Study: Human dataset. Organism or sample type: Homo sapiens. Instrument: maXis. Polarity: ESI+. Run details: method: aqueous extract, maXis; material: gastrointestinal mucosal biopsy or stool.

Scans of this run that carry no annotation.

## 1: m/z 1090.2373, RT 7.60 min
    919.411  24
    772.339  50
    761.311  23
    645.280  27
    644.281  83
    562.216  29
    485.252  29
    484.250  92
    433.173  70
    416.165  27
    415.164  66
    387.173  26
    320.091  64
    302.079  100
    284.194  28
    284.069  43
    276.133  22
    272.171  51
    258.108  35
    243.131  21
    240.095  46
    233.058  22
    201.123  23
    185.128  29
    173.129  30
    136.076  46
    129.102  21
    120.080  93

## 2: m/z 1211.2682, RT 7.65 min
    919.408  14
    761.314  18
    645.284  14
    644.279  51
    587.260  14
    562.215  22
    485.253  17
    484.251  83
    433.173  45
    416.166  19
    415.164  73
    405.180  16
    387.171  13
    371.190  13
    329.146  16
    320.091  49
    311.132  14
    302.080  100
    284.196  19
    284.070  29
    272.171  22
    258.106  19
    256.165  19
    243.133  14
    240.098  18
    185.128  13
    173.127  23
    120.079  47

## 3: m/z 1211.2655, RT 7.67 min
    919.406  19
    772.335  30
    761.311  27
    645.284  24
    644.280  50
    562.217  53
    485.256  18
    484.249  79
    433.173  56
    415.164  48
    391.158  19
    329.143  20
    320.089  58
    303.083  20
    302.079  100
    284.197  29
    284.069  35
    276.130  20
    272.171  37
    266.160  22
    258.108  24
    240.096  22
    200.105  18
    185.128  28
    136.076  23
    129.102  25
    129.066  23
    120.081  49

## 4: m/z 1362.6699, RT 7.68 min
    919.402  14
    772.338  18
    761.310  29
    645.284  16
    644.279  43
    587.257  11
    562.217  27
    485.255  26
    484.251  100
    433.173  48
    416.167  12
    415.164  54
    405.179  10
    387.168  16
    329.144  11
    320.091  43
    303.082  16
    302.079  76
    284.071  19
    276.133  11
    272.171  30
    258.110  11
    243.130  11
    233.059  14
    201.121  12
    146.026  16
    129.101  10
    120.080  26

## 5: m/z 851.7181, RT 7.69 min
    541.277  29
    482.224  27
    354.166  29
    341.209  33
    315.167  26
    240.131  53
    228.109  33
    226.151  29
    222.095  29
    221.127  29
    213.159  48
    213.087  32
    207.110  50
    201.122  53
    188.106  37
    185.164  26
    185.054  27
    183.146  29
    170.057  27
    169.131  43
    159.088  58
    137.072  39
    136.074  44
    129.102  100
    120.080  68
    119.048  39
    110.071  46
    103.055  30

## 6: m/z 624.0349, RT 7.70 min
    624.033  3
    622.029  100
    558.016  4
    541.008  2
    540.006  12
    477.988  7
    475.992  4
    455.987  3
    415.973  2
    413.977  3
    393.971  4
    331.953  2

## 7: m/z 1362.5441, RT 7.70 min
    772.341  22
    762.312  17
    761.313  26
    645.281  14
    644.281  31
    587.260  14
    563.217  22
    562.218  19
    485.251  22
    484.250  100
    434.176  14
    433.173  33
    416.164  17
    415.163  60
    321.095  18
    320.092  50
    303.079  17
    302.079  80
    284.070  25
    272.169  15
    270.146  18
    261.158  28
    258.109  18
    243.135  17
    233.164  16
    199.070  14
    146.027  14
    120.080  29

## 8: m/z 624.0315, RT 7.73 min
    624.032  3
    622.029  100
    558.016  4
    540.005  12
    477.988  5
    475.990  3
    455.986  3
    415.971  2
    413.978  2
    393.970  3
    331.952  2

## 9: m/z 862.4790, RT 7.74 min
    658.333  29
    598.355  27
    456.183  27
    427.226  25
    403.189  28
    366.177  29
    339.166  28
    330.177  26
    328.175  27
    265.119  26
    259.087  25
    248.150  28
    241.085  32
    238.115  25
    233.174  37
    229.117  24
    207.146  30
    200.139  35
    195.112  30
    173.129  45
    171.077  37
    167.082  24
    159.091  86
    143.118  28
    142.066  25
    136.077  54
    129.102  46
    120.080  100

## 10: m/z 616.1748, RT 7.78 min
    616.175  100
    614.180  7
    571.637  4
    558.165  27
    557.161  39
    549.206  5
    522.365  5
    514.724  5
    514.260  5
    499.147  6
    498.146  5
    487.960  6
    448.950  5
    442.454  4
    433.796  5
    426.107  5
    423.131  4
    384.234  5
    382.879  5
    351.962  4
    292.354  5
    275.024  4
    229.054  4
    215.142  5
    209.229  5
    184.003  5
    181.028  4
    109.099  4

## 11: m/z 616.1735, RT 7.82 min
    616.175  100
    614.173  13
    559.216  7
    559.166  9
    558.166  21
    557.162  36
    557.023  7
    556.148  6
    555.167  8
    533.711  6
    498.148  7
    437.187  8
    428.866  6
    419.007  7
    415.041  10
    355.930  6
    346.969  6
    337.182  6
    296.896  7
    296.807  6
    273.888  6
    271.907  6
    269.943  7
    236.873  6
    185.089  10
    147.033  7
    119.082  15
    107.086  6

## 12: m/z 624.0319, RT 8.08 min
    624.033  3
    622.029  100
    558.016  5
    540.005  12
    477.988  4
    475.991  3
    455.985  3
    413.976  2
    393.969  3
    331.953  2

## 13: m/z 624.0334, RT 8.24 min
    624.032  3
    622.029  100
    558.015  5
    540.005  12
    477.988  5
    475.993  3
    455.987  3
    415.969  2
    393.970  3
    331.952  2

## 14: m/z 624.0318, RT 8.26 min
    624.033  2
    622.029  100
    558.015  4
    540.005  13
    477.988  5
    475.992  4
    455.987  3
    413.976  2
    393.969  4

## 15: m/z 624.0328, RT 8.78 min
    624.033  2
    622.029  100
    558.015  4
    540.004  11
    477.987  4
    475.991  3
    455.985  3
    413.977  2
    393.969  3

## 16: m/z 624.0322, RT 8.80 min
    622.029  100
    558.015  4
    540.004  11
    477.987  5
    475.994  3
    455.987  2
    393.970  3

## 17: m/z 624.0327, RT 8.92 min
    624.032  3
    622.029  100
    558.014  4
    540.005  12
    477.987  5
    475.992  3
    455.987  2
    413.976  2
    393.970  2
    331.952  2

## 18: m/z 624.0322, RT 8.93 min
    624.034  3
    622.029  100
    558.014  4
    540.005  14
    477.988  5
    475.992  4
    455.987  3
    415.971  2
    413.975  2
    393.969  4

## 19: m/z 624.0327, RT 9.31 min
    624.031  2
    622.029  100
    558.013  4
    540.005  12
    477.988  5
    475.993  3
    455.987  2
    415.972  2
    413.976  3
    393.969  3

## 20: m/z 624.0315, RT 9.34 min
    624.030  2
    622.029  100
    558.016  4
    540.004  12
    477.989  5
    475.993  3
    455.985  3
    413.975  2
    393.970  3
    331.952  2

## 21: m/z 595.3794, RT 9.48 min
    595.380  100
    582.817  5
    577.947  5
    510.278  5
    469.235  4
    435.669  5
    421.795  5
    414.766  6
    355.132  5
    343.154  5
    319.218  15
    317.113  11
    315.075  6
    301.139  6
    288.891  5
    276.086  6
    257.804  5
    250.141  4
    210.127  5
    208.078  6
    192.052  6
    184.084  5
    170.101  7
    151.013  4
    150.030  5
    149.023  7
    140.920  6
    133.090  5

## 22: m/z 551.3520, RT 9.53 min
    551.354  100
    520.449  6
    506.388  5
    504.212  6
    486.178  5
    447.229  6
    432.736  5
    381.729  5
    379.023  5
    376.901  5
    341.311  5
    335.741  6
    335.097  5
    318.848  6
    309.088  5
    293.872  7
    275.139  5
    271.154  5
    230.114  5
    203.048  5
    195.030  5
    184.072  24
    177.004  5
    142.943  7
    141.001  5
    136.074  5
    127.039  5
    106.050  5

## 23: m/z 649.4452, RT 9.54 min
    649.446  100
    593.693  3
    588.517  4
    533.348  3
    492.100  3
    485.214  3
    465.217  3
    454.705  3
    440.474  3
    428.994  3
    412.881  3
    408.764  3
    375.247  3
    331.001  3
    325.373  3
    314.906  4
    309.116  3
    301.144  4
    269.977  5
    263.100  3
    250.805  3
    237.019  3
    206.007  3
    185.081  3
    184.073  20
    183.174  4
    162.907  3
    127.991  4

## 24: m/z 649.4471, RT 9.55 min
    649.447  100
    624.658  3
    614.520  4
    594.439  5
    545.601  4
    494.723  4
    494.577  4
    490.760  4
    480.122  3
    455.468  4
    445.008  3
    361.838  4
    349.880  3
    338.029  3
    334.159  4
    317.841  3
    267.006  4
    254.105  4
    240.879  3
    214.224  4
    202.055  3
    201.874  3
    185.078  3
    184.072  20
    162.020  5
    158.966  5
    124.995  3
    120.086  4

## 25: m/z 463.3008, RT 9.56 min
    463.301  100
    448.306  3
    394.684  4
    392.304  3
    385.103  3
    377.185  4
    375.186  4
    351.217  3
    338.166  4
    336.154  4
    315.972  3
    250.950  3
    242.755  5
    224.082  4
    215.096  4
    199.026  4
    186.087  4
    185.116  4
    177.981  4
    170.992  3
    156.179  4
    156.077  3
    140.984  3
    135.058  4
    130.102  4
    128.989  4
    127.033  7
    95.088  3

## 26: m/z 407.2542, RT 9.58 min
    329.185  8
    284.784  7
    283.815  9
    259.108  7
    240.234  7
    226.064  7
    225.077  9
    221.021  7
    212.048  7
    211.042  8
    185.888  9
    183.174  8
    181.887  7
    179.017  8
    170.055  9
    169.056  10
    169.025  88
    165.165  14
    159.980  7
    149.123  8
    139.019  7
    138.012  8
    131.973  8
    127.901  10
    114.080  8
    113.999  8
    112.999  100
    95.084  7

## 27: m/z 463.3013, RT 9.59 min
    463.301  100
    457.375  4
    445.188  4
    406.328  5
    391.716  4
    368.761  4
    351.809  4
    345.152  4
    337.160  6
    331.218  5
    327.183  4
    312.324  8
    296.331  4
    294.312  11
    287.292  4
    247.085  5
    232.015  5
    219.022  5
    215.066  5
    201.016  4
    193.971  5
    186.965  5
    185.124  4
    184.992  4
    168.996  4
    150.947  5
    142.061  6
    116.086  5

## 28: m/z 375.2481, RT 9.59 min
    375.250  100
    351.821  9
    345.721  9
    332.848  8
    327.190  12
    325.140  10
    312.192  9
    311.873  12
    284.958  10
    281.119  8
    261.938  10
    249.104  13
    220.874  10
    193.880  11
    191.018  12
    185.013  10
    170.987  9
    158.976  9
    154.010  13
    150.088  10
    137.070  9
    136.069  12
    133.981  9
    132.087  12
    131.961  11
    131.941  11
    127.044  10
    124.991  10

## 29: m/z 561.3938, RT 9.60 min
    561.395  100
    519.738  2
    500.710  3
    495.201  4
    479.234  3
    475.543  3
    428.048  2
    391.756  3
    378.033  3
    377.770  3
    374.997  3
    373.064  3
    351.716  2
    336.795  3
    310.176  2
    267.221  3
    265.255  2
    263.055  3
    257.916  3
    224.948  2
    219.146  3
    204.944  2
    193.189  2
    188.987  2
    180.037  3
    179.041  2
    177.070  2
    103.938  3

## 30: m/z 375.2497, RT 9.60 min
    375.250  100
    370.794  9
    359.724  8
    347.205  11
    339.914  10
    337.184  16
    320.828  9
    313.310  8
    308.816  10
    295.288  8
    285.143  8
    275.852  8
    256.074  10
    255.874  9
    251.829  10
    250.239  10
    249.106  9
    226.854  11
    203.935  8
    201.084  10
    196.025  9
    191.969  9
    191.144  9
    183.015  10
    173.096  11
    137.075  8
    133.099  9
    124.119  11

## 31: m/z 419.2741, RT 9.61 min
    419.276  100
    417.279  8
    326.996  6
    323.869  5
    323.232  6
    322.839  5
    315.210  9
    312.842  6
    295.191  5
    293.135  11
    279.060  7
    271.194  5
    270.850  5
    238.885  5
    233.899  5
    222.970  5
    219.090  7
    212.068  6
    177.157  5
    171.072  6
    153.032  5
    142.964  6
    136.122  6
    136.062  5
    133.933  6
    112.991  7
    112.049  5
    111.042  6

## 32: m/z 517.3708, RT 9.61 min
    517.370  100
    476.286  2
    418.771  2
    418.059  2
    395.969  2
    391.972  2
    391.732  2
    386.454  2
    378.234  2
    327.805  2
    325.230  2
    322.954  3
    303.141  2
    300.841  2
    258.971  2
    254.876  2
    248.901  2
    240.956  2
    234.933  2
    220.868  2
    218.993  2
    210.903  2
    200.920  2
    181.963  2
    178.980  2
    172.991  2
    119.054  2
    95.047  2

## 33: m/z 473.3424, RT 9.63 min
    473.342  100
    443.960  2
    380.790  2
    375.244  3
    346.176  2
    342.326  2
    332.189  2
    331.191  2
    330.193  2
    328.172  2
    326.030  2
    311.178  3
    304.805  2
    297.825  3
    287.956  3
    231.232  2
    214.050  2
    201.011  2
    189.046  3
    187.034  4
    175.025  3
    167.040  2
    163.118  3
    141.013  2
    131.084  2
    123.971  2
    112.055  2
    62.091  2

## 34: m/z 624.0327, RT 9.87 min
    624.035  3
    622.028  100
    558.015  5
    541.008  2
    540.005  14
    477.988  6
    475.993  3
    455.985  3
    415.970  2
    413.975  3
    393.970  4

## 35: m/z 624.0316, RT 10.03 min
    624.033  2
    622.029  100
    558.013  4
    540.004  11
    477.987  5
    475.992  3
    455.987  3
    393.970  3

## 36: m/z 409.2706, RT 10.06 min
    367.994  7
    361.268  6
    354.963  6
    313.208  6
    306.142  6
    299.126  6
    299.023  7
    286.891  9
    274.016  7
    268.900  7
    257.999  6
    257.045  6
    242.121  6
    214.844  6
    184.072  6
    176.972  6
    174.997  6
    170.031  9
    169.025  100
    151.015  13
    139.015  6
    131.989  6
    129.967  7
    114.001  6
    112.999  81
    110.976  7
    107.086  6
    106.070  7

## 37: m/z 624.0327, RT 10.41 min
    624.032  2
    622.030  100
    558.015  5
    540.005  12
    477.988  4
    475.994  2
    455.986  2
    413.976  2
    393.970  2

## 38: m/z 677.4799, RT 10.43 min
    677.479  100
    665.349  6
    579.171  6
    576.762  6
    563.902  5
    524.766  8
    496.568  7
    466.123  5
    449.818  7
    438.303  6
    432.935  5
    413.095  5
    369.750  6
    353.164  5
    349.156  5
    327.899  7
    317.182  6
    243.037  6
    240.013  5
    232.130  5
    217.082  6
    199.124  6
    185.011  5
    184.071  7
    165.102  6
    156.985  6
    156.097  6
    155.011  8

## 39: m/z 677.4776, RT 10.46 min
    677.478  100
    617.085  5
    602.443  6
    591.120  5
    543.245  5
    508.824  5
    507.005  5
    505.150  5
    489.093  5
    460.923  5
    430.024  6
    426.215  5
    425.204  5
    421.362  5
    402.219  4
    365.185  5
    352.854  5
    341.918  5
    338.925  5
    336.169  5
    300.107  5
    298.137  5
    220.059  5
    189.978  5
    185.186  5
    139.112  5
    136.064  5
    131.054  5

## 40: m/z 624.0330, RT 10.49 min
    624.033  3
    622.029  100
    558.015  4
    540.004  13
    477.988  6
    475.991  3
    455.987  3
    415.971  3
    393.971  3
    331.951  3

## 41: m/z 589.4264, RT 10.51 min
    589.427  100
    558.036  4
    527.703  3
    517.986  4
    509.210  6
    502.959  4
    467.742  4
    453.947  3
    448.083  3
    411.199  3
    327.935  4
    313.134  4
    311.206  4
    304.260  4
    291.017  3
    283.260  4
    266.955  3
    262.208  4
    258.958  4
    240.956  8
    221.137  4
    212.937  4
    201.118  4
    183.031  4
    182.059  3
    137.135  3
    129.100  3
    123.010  4

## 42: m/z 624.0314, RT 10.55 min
    624.032  2
    622.028  100
    558.016  6
    540.005  13
    477.988  5
    475.993  3
    455.987  3
    415.970  2
    413.977  2
    393.969  3
    331.953  2

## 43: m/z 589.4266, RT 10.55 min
    589.426  100
    575.569  8
    503.306  9
    500.701  8
    461.675  8
    459.098  8
    427.123  7
    425.711  9
    384.741  7
    353.250  8
    339.888  7
    337.207  9
    331.266  7
    326.712  8
    324.986  9
    313.199  7
    305.244  9
    304.958  9
    301.120  7
    300.096  9
    267.273  9
    258.037  8
    243.825  8
    212.932  8
    203.947  7
    196.917  8
    163.026  8
    149.940  7

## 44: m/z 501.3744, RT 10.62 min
    501.375  100
    486.240  3
    432.716  4
    400.053  2
    392.173  3
    384.012  3
    380.929  3
    371.801  3
    351.254  3
    322.986  3
    310.162  3
    307.748  2
    307.058  3
    248.873  2
    247.048  2
    235.936  3
    230.893  2
    223.035  2
    208.939  2
    203.053  2
    161.017  3
    156.967  3
    152.085  3
    149.024  3
    145.018  2
    137.132  2
    136.060  3
    109.101  3

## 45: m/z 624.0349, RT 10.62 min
    624.032  3
    622.028  100
    558.015  4
    540.005  14
    477.988  6
    475.992  3
    455.987  3
    415.970  3
    393.969  4

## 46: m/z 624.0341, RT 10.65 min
    624.032  2
    622.029  100
    558.015  5
    540.005  12
    477.989  5
    475.993  3
    455.986  2
    393.970  3

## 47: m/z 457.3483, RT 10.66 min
    457.348  100
    401.187  3
    401.016  3
    343.308  4
    341.292  4
    340.005  3
    307.120  3
    297.190  3
    278.313  3
    276.929  3
    272.717  3
    266.049  3
    266.000  3
    260.970  3
    258.190  3
    233.188  3
    207.933  3
    188.037  3
    177.065  3
    174.136  3
    170.031  3
    162.882  3
    155.016  3
    149.026  4
    142.981  3
    133.085  3
    98.099  3
    97.994  3

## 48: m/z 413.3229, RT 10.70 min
    413.322  100
    384.001  5
    351.836  6
    350.867  5
    345.101  5
    332.312  5
    330.817  7
    329.199  4
    268.751  5
    260.101  5
    243.828  4
    226.155  5
    224.058  5
    222.069  5
    217.888  4
    205.052  5
    184.889  5
    173.133  5
    164.069  5
    160.947  5
    159.001  5
    158.012  5
    154.045  5
    150.988  5
    136.058  5
    135.972  6
    131.002  5
    112.997  5

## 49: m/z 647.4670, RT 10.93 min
    647.467  100
    584.320  6
    503.887  6
    498.315  6
    478.117  6
    476.089  6
    435.424  7
    416.760  6
    390.993  8
    365.155  6
    363.171  6
    362.209  6
    361.210  6
    344.201  8
    343.233  7
    343.194  18
    341.209  7
    338.018  6
    335.123  6
    326.306  6
    319.257  6
    313.117  7
    298.219  7
    291.227  6
    262.939  7
    215.016  8
    162.910  6
    45.957  6

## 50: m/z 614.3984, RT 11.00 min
    353.180  15
    352.175  9
    337.165  13
    335.163  76
    334.159  100
    332.141  28
    309.112  9
    295.102  17
    289.086  13
    281.079  9
    278.092  26
    277.088  34
    275.081  10
    269.078  11
    252.080  17
    250.063  9
    241.048  10
    238.062  21
    230.074  10
    226.066  12
    225.039  9
    224.049  9
    202.037  10
    184.022  10
    170.000  12
    143.952  10
    127.990  10
    123.118  10

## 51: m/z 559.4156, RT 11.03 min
    559.417  100
    497.929  4
    441.263  5
    439.065  6
    436.279  5
    414.750  5
    411.074  6
    410.921  5
    384.764  5
    384.145  4
    341.187  6
    320.131  5
    304.309  5
    301.130  5
    299.032  5
    243.881  5
    225.038  6
    220.033  6
    217.161  5
    211.958  5
    194.944  5
    187.052  5
    177.118  5
    167.082  7
    162.056  4
    155.112  5
    152.053  4
    136.884  5
